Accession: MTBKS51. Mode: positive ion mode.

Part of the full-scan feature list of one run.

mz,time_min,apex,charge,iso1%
572.457,17.72,2.4e2,-,-
550.518,17.72,1.8e2,-,-
587.485,17.72,1.7e2,-,-
505.436,17.72,1.6e2,-,-
564.528,17.73,2.1e2,-,-
468.398,17.73,1.8e2,-,-
524.499,17.73,1.6e2,-,-
618.585,17.73,1.6e2,-,-
648.633,17.73,1.4e2,-,-
605.559,17.73,1.4e2,-,-
556.450,17.73,1.4e2,-,-
570.463,17.74,2.3e2,-,-
503.418,17.74,2.0e2,-,-
542.434,17.74,1.8e2,-,-
586.485,17.74,1.8e2,-,-
453.404,17.74,1.7e2,-,-
602.536,17.74,1.7e2,-,-
467.419,17.74,1.5e2,-,-
520.467,17.74,1.5e2,-,-
499.401,17.74,1.4e2,1,50
481.433,17.74,1.4e2,-,-
475.391,17.75,2.2e2,-,-
479.422,17.75,2.1e2,-,-
491.421,17.75,2.0e2,-,-
517.433,17.75,1.9e2,-,-
634.614,17.75,1.7e2,-,-
421.344,17.75,1.6e2,-,-
632.599,17.75,1.5e2,-,-
499.396,17.75,1.5e2,1,47
447.359,17.75,1.5e2,-,-
521.460,17.75,1.5e2,-,-
549.487,17.75,1.5e2,-,-
454.379,17.76,2.3e2,-,-
614.506,17.76,2.1e2,-,-
482.417,17.76,2.0e2,-,-
410.347,17.76,2.0e2,-,-
493.434,17.76,1.6e2,-,-
650.649,17.76,1.5e2,-,-
534.478,17.76,1.5e2,-,-
656.567,17.76,1.5e2,-,-
407.331,17.76,1.4e2,-,-
461.374,17.77,2.0e2,-,-
451.391,17.77,2.0e2,-,-
531.436,17.77,1.9e2,-,-
601.499,17.77,1.7e2,-,-
527.428,17.77,1.6e2,-,-
534.488,17.77,1.5e2,-,-
366.314,17.77,1.4e2,-,-
566.546,17.77,2.3e2,-,-
463.391,17.77,2.1e2,-,-
594.582,17.77,2.0e2,-,-
552.528,17.77,2.0e2,-,-
473.371,17.77,1.9e2,-,-
485.381,17.77,1.9e2,-,-
585.480,17.77,1.9e2,-,-
575.479,17.77,1.9e2,-,-
600.500,17.77,1.7e2,-,-
563.506,17.77,1.7e2,-,-
515.415,17.77,1.7e2,-,-
439.390,17.77,1.5e2,-,-
560.493,17.77,1.4e2,-,-
545.457,17.77,1.4e2,-,-
489.404,17.78,2.5e2,-,-
620.604,17.78,1.6e2,-,-
449.373,17.78,1.5e2,-,-
396.329,17.78,1.4e2,-,-
486.819,17.79,4.5e2,1,38
527.846,17.79,3.0e2,1,39
528.412,17.79,2.4e2,-,-
548.503,17.79,1.6e2,-,-
490.811,17.81,1.7e3,1,27
449.787,17.81,8.9e2,-,-
467.798,17.81,6.9e2,-,-
453.785,17.81,3.9e2,-,-
445.791,17.81,1.5e2,-,-
336.868,17.82,1.1e3,-,-
311.868,17.82,7.7e2,-,-
102.507,17.82,6.9e2,-,-
340.867,17.82,6.8e2,-,-
192.976,17.82,4.9e2,-,-
103.507,17.82,4.7e2,-,-
152.952,17.82,3.7e2,-,-
107.960,17.82,3.5e2,-,-
104.506,17.82,3.5e2,-,-
194.976,17.82,3.2e2,-,-
171.984,17.82,3.2e2,-,-
180.950,17.83,6.6e2,-,-
190.978,17.83,6.0e2,-,-
143.919,17.83,5.8e2,-,-
184.947,17.83,4.4e2,-,-
145.921,17.83,2.1e2,-,-
142.927,17.83,1.4e2,-,-
186.956,17.83,3.5e2,-,-
172.954,17.84,6.1e2,-,-
146.982,17.84,1.6e2,-,-
131.930,17.85,3.5e2,-,-
133.929,17.85,1.6e2,-,-
241.882,17.86,1.8e2,-,-
121.959,17.88,1.5e2,-,-
151.951,17.89,2.6e2,-,-
